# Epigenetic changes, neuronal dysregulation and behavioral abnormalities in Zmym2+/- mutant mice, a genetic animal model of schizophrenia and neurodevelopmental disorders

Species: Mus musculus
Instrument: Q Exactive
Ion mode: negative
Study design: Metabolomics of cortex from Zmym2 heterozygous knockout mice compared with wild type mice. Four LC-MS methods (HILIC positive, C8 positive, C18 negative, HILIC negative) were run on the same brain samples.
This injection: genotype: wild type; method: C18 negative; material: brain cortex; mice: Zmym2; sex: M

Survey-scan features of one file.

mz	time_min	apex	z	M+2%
112.986	3.89	1.0e6	-	-
122.976	3.90	6.1e5	-	-
98.956	3.91	9.7e5	-	-
88.988	3.95	1.1e6	-	-
112.986	3.95	1.0e6	1	-
122.976	3.95	6.7e5	-	-
87.925	3.95	5.8e5	-	-
103.920	3.95	5.8e5	-	-
163.986	3.95	4.1e5	-	-
117.019	3.95	3.3e5	-	-
146.962	3.96	4.2e5	-	-
103.920	3.97	5.3e5	-	-
122.976	3.98	6.4e5	-	-
88.988	4.03	1.0e6	-	-
87.925	4.03	5.9e5	-	-
103.920	4.05	5.7e5	-	-
181.937	4.05	3.5e5	-	-
122.976	4.06	6.7e5	-	-
103.920	4.06	6.2e5	-	-
146.962	4.09	3.6e5	-	-
140.986	4.09	7.7e5	-	-
87.925	4.10	5.4e5	-	-
87.925	4.12	5.6e5	-	-
122.976	4.13	6.9e5	-	-
103.920	4.13	6.1e5	-	-
140.986	4.19	7.4e5	-	-
146.962	4.19	3.5e5	-	-
122.976	4.21	7.0e5	-	-
98.956	4.23	9.6e5	-	-
87.925	4.23	6.2e5	-	-
146.962	4.23	3.9e5	-	-
122.976	4.24	6.6e5	-	-
88.988	4.26	9.8e5	-	-
98.956	4.26	8.8e5	-	-
103.920	4.26	5.6e5	-	-
140.986	4.27	7.4e5	-	-
87.925	4.28	5.2e5	-	-
103.920	4.29	5.4e5	-	-
88.988	4.31	1.1e6	-	-
103.920	4.32	5.9e5	-	-
112.986	4.32	1.0e6	-	-
140.986	4.32	7.1e5	-	-
98.956	4.35	8.5e5	-	-
112.986	4.36	1.0e6	-	-
88.988	4.36	1.0e6	1	-
98.956	4.40	8.4e5	-	-
122.976	4.42	6.8e5	-	-
89.024	4.43	2.0e6	-	-
103.920	4.44	6.1e5	-	-
87.925	4.44	5.8e5	-	-
146.962	4.48	3.8e5	-	-
103.920	4.53	5.5e5	-	-
146.962	4.53	3.7e5	-	-
89.024	4.54	2.0e6	-	-
103.920	4.54	5.6e5	-	-
146.962	4.58	3.4e5	-	-
174.956	4.59	2.0e6	-	-
112.986	4.59	1.1e6	-	-
88.988	4.59	1.1e6	-	-
122.976	4.59	6.7e5	-	-
87.925	4.59	6.0e5	-	-
146.962	4.59	3.9e5	-	-
98.956	4.61	9.1e5	-	-
157.970	4.61	3.4e5	-	-
112.986	4.61	1.1e6	-	-
122.976	4.61	7.4e5	-	-
103.920	4.61	6.2e5	-	-
87.925	4.62	5.8e5	-	-
138.970	4.62	3.7e5	-	-
103.920	4.64	5.7e5	-	-
89.024	4.66	2.1e6	-	-
98.956	4.71	7.9e5	-	-
140.986	4.71	7.7e5	-	-
122.976	4.74	7.3e5	-	-
103.920	4.74	5.2e5	-	-
103.920	4.75	5.1e5	-	-
187.097	4.78	6.0e5	1	-
98.956	4.81	8.3e5	-	-
129.976	4.81	4.7e5	-	-
146.962	4.81	3.5e5	-	-
72.993	4.81	3.3e5	-	-
112.986	4.81	1.1e6	-	-
103.920	4.81	5.9e5	-	-
87.925	4.81	5.8e5	-	-
87.925	4.83	6.0e5	-	-
122.976	4.86	6.8e5	-	-
146.962	4.87	3.3e5	-	-
146.962	4.90	3.4e5	-	-
122.976	4.94	6.8e5	-	-
146.962	4.94	3.9e5	-	-
98.956	4.97	8.2e5	-	-
103.920	4.97	5.8e5	-	-
146.962	4.98	3.7e5	-	-
122.976	5.01	7.0e5	-	-
87.925	5.03	5.9e5	-	-
88.988	5.05	1.0e6	-	-
122.976	5.05	7.6e5	1	-
103.920	5.05	6.2e5	-	-
146.962	5.05	3.5e5	-	-
98.956	5.09	7.8e5	-	-
87.925	5.09	5.7e5	-	-
103.920	5.12	5.2e5	-	-
146.962	5.18	4.1e5	-	-
112.986	5.19	1.1e6	-	-
98.956	5.19	8.2e5	-	-
122.976	5.19	8.0e5	-	-
87.925	5.19	6.1e5	-	-
103.920	5.19	5.8e5	-	-
146.962	5.22	3.7e5	-	-
98.956	5.23	7.4e5	-	-
103.920	5.23	5.8e5	-	-
122.976	5.23	7.2e5	-	-
87.925	5.25	5.4e5	-	-
103.920	5.27	5.3e5	-	-
103.920	5.29	5.8e5	-	-
98.956	5.30	8.0e5	-	-
87.925	5.30	6.0e5	-	-
138.970	5.30	4.1e5	-	-
122.976	5.31	7.7e5	-	-
146.962	5.31	3.2e5	-	-
138.970	5.33	3.5e5	-	-
98.956	5.35	7.5e5	-	-
112.986	5.37	1.1e6	-	-
140.986	5.37	7.3e5	-	-
103.920	5.37	5.3e5	-	-
122.976	5.38	8.2e5	1	-
87.925	5.38	6.2e5	-	-
146.962	5.39	3.7e5	-	-
87.925	5.43	6.0e5	-	-
98.956	5.43	7.8e5	-	-
122.976	5.43	7.4e5	-	-
87.925	5.47	6.1e5	-	-
146.962	5.49	3.6e5	-	-
88.988	5.50	8.9e5	-	-
146.962	5.53	3.3e5	-	-
87.925	5.55	6.8e5	-	-
88.988	5.56	9.3e5	-	-
98.956	5.56	7.9e5	-	-
103.920	5.56	5.7e5	-	-
129.976	5.56	4.7e5	-	-
138.970	5.56	3.9e5	-	-
89.024	5.56	2.0e6	-	-
122.976	5.56	8.2e5	-	-
117.019	5.56	4.0e5	-	-
146.962	5.58	3.1e5	-	-
103.920	5.59	5.2e5	-	-
88.988	5.60	9.4e5	-	-
122.976	5.60	7.8e5	-	-
146.962	5.60	3.1e5	-	-
122.976	5.66	8.1e5	-	-
146.962	5.66	3.5e5	-	-
140.986	5.68	6.4e5	-	-
140.986	5.70	6.9e5	-	-
87.925	5.70	6.3e5	-	-
103.920	5.70	5.6e5	-	-
88.988	5.70	9.0e5	-	-
122.976	5.70	7.9e5	-	-
122.976	5.72	7.8e5	-	-
103.920	5.72	5.4e5	-	-
146.962	5.72	3.7e5	-	-
122.976	5.73	7.8e5	-	-
88.988	5.75	9.3e5	-	-
103.920	5.75	5.7e5	-	-
122.976	5.77	7.9e5	-	-
140.986	5.78	7.3e5	-	-
122.976	5.79	7.6e5	-	-
87.925	5.80	6.2e5	-	-
146.962	5.85	3.5e5	-	-
122.976	5.87	8.3e5	-	-
117.019	5.88	3.6e5	-	-
140.986	5.89	7.5e5	-	-
146.962	5.89	3.4e5	-	-
122.976	5.91	8.1e5	-	-
140.986	5.94	6.7e5	-	-
98.956	5.94	7.6e5	-	-
122.976	5.97	8.2e5	-	-
103.920	5.97	5.2e5	-	-
146.962	5.98	3.3e5	-	-
98.956	6.00	7.1e5	-	-
122.976	6.02	8.1e5	-	-
109.004	6.03	5.9e5	1	-
87.925	6.05	6.3e5	-	-
287.044	6.05	1.4e6	-	-
112.986	6.05	1.2e6	-	-
88.988	6.05	9.3e5	-	-
122.976	6.05	8.9e5	-	-
98.956	6.05	7.7e5	-	-
140.986	6.05	7.1e5	-	-
109.004	6.05	6.2e5	-	-
117.019	6.05	4.4e5	-	-
249.022	6.05	3.7e5	-	-
333.049	6.06	3.3e5	1	12
188.986	6.06	6.2e5	-	-
103.920	6.06	5.6e5	-	-
146.962	6.06	3.5e5	-	-
98.956	6.09	8.2e5	-	-
88.988	6.11	8.6e5	-	-
140.986	6.11	8.0e5	-	-
109.004	6.11	6.5e5	-	-
87.925	6.11	6.5e5	-	-
